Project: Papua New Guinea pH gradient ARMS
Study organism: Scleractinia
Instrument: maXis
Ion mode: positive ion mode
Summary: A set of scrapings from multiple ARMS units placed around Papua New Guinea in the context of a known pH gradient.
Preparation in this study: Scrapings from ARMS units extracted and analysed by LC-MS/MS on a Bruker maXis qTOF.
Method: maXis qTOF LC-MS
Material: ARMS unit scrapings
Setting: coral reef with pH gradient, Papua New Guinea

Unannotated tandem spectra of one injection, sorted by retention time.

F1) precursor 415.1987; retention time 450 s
48.028 (24), 109.099 (21), 150.124 (32), 151.130 (21)
152.022 (14), 163.074 (16), 178.167 (22), 199.147 (18)
211.094 (13), 215.176 (19), 221.061 (18), 251.869 (13)
255.082 (17), 313.278 (15), 315.091 (21), 327.156 (14)
341.187 (15), 347.196 (100), 348.203 (13), 371.284 (15)
381.232 (19), 413.252 (17)

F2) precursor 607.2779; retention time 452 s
158.956 (40), 169.078 (29), 200.945 (38), 258.149 (36)
307.151 (36), 343.213 (32), 347.206 (33), 367.883 (29)
370.242 (32), 387.272 (29), 401.228 (39), 413.216 (37)
463.271 (31), 474.202 (30), 475.226 (29), 519.230 (44)
547.221 (100), 548.219 (32), 554.938 (39), 579.261 (83)
580.260 (31), 581.248 (33)

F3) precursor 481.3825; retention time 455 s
142.932 (11), 156.985 (14), 167.002 (15), 169.087 (10)
191.103 (79), 192.107 (13), 213.104 (11), 213.761 (10)
260.171 (14), 313.252 (44), 315.241 (9), 329.243 (100)
329.328 (11), 330.248 (19), 347.196 (14), 356.277 (10)
401.230 (9), 415.129 (9), 439.323 (11), 463.356 (16)
464.413 (17), 479.360 (17)

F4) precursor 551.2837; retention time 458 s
129.989 (25), 132.985 (25), 153.063 (22), 173.076 (26)
226.956 (24), 239.096 (25), 262.912 (22), 308.042 (22)
335.883 (25), 347.193 (26), 350.918 (24), 376.257 (24)
436.221 (26), 481.177 (25), 504.209 (23), 505.237 (24)
523.278 (29), 524.278 (25), 533.257 (100), 534.271 (45)
549.309 (41), 549.720 (28)

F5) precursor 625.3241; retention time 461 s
104.058 (56), 119.086 (39), 121.101 (63), 135.042 (48)
135.084 (39), 177.170 (51), 226.953 (41), 236.025 (44)
288.919 (62), 321.234 (43), 323.227 (41), 347.190 (43)
394.319 (43), 404.777 (45), 411.746 (59), 438.306 (40)
443.848 (50), 552.284 (100), 553.278 (43), 597.211 (44)
610.304 (49), 622.020 (50)

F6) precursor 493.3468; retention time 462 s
108.055 (24), 147.003 (19), 176.116 (100), 187.070 (71)
220.932 (59), 234.148 (18), 255.134 (19), 259.119 (19)
278.894 (20), 281.179 (21), 312.209 (21), 317.198 (22)
322.201 (19), 327.236 (19), 340.203 (87), 399.458 (21)
407.204 (22), 408.289 (19), 427.282 (18), 475.312 (31)
476.311 (30), 491.323 (21)

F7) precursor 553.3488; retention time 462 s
109.104 (37), 197.125 (68), 200.956 (46), 210.084 (48)
211.144 (35), 236.040 (48), 262.928 (39), 296.201 (29)
314.192 (39), 323.123 (35), 326.902 (44), 362.275 (31)
404.209 (46), 439.316 (68), 440.321 (50), 494.256 (32)
495.268 (32), 495.294 (34), 515.393 (43), 522.269 (61)
550.253 (100), 551.256 (87)

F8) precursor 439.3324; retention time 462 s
105.074 (79), 121.066 (82), 121.101 (91), 125.098 (100)
135.116 (93), 161.124 (80), 173.075 (86), 220.125 (73)
227.166 (80), 243.905 (86), 247.085 (98), 248.194 (84)
250.176 (75), 281.172 (100), 283.214 (82), 304.892 (96)
309.210 (73), 367.178 (100), 395.308 (91), 437.232 (82)
437.265 (88), 437.306 (80)

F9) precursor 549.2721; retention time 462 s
130.061 (75), 165.071 (53), 184.068 (47), 223.129 (49)
262.917 (56), 266.911 (58), 276.159 (44), 289.252 (68)
392.886 (54), 398.905 (48), 430.206 (46), 439.332 (46)
447.201 (50), 472.208 (68), 485.197 (54), 486.355 (59)
489.348 (48), 508.319 (65), 521.244 (73), 522.272 (100)
546.402 (56), 547.373 (48)

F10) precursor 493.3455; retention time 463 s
142.932 (47), 176.119 (44), 181.082 (47), 187.062 (43)
188.074 (52), 191.067 (46), 215.104 (50), 219.063 (42)
220.935 (42), 227.058 (57), 257.121 (45), 269.230 (50)
288.916 (100), 327.193 (46), 331.190 (43), 359.183 (45)
423.291 (45), 427.284 (41), 441.156 (44), 455.313 (41)
475.324 (54), 476.307 (44)

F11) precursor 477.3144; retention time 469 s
90.975 (46), 105.064 (39), 118.961 (35), 119.084 (49)
135.107 (41), 157.015 (39), 173.080 (43), 176.974 (35)
203.187 (46), 210.116 (43), 256.100 (33), 293.161 (32)
347.200 (67), 348.195 (39), 367.194 (30), 368.206 (47)
399.128 (36), 399.216 (39), 407.196 (33), 474.261 (34)
474.299 (39), 475.334 (100)

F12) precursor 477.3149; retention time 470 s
91.053 (74), 182.078 (43), 191.108 (55), 206.992 (48)
213.156 (51), 217.150 (49), 270.084 (73), 287.188 (44)
311.236 (57), 321.213 (65), 347.196 (47), 349.217 (51)
363.140 (45), 373.240 (58), 391.192 (44), 409.271 (48)
410.189 (50), 423.210 (64), 437.299 (44), 439.340 (53)
457.312 (42), 475.320 (100)
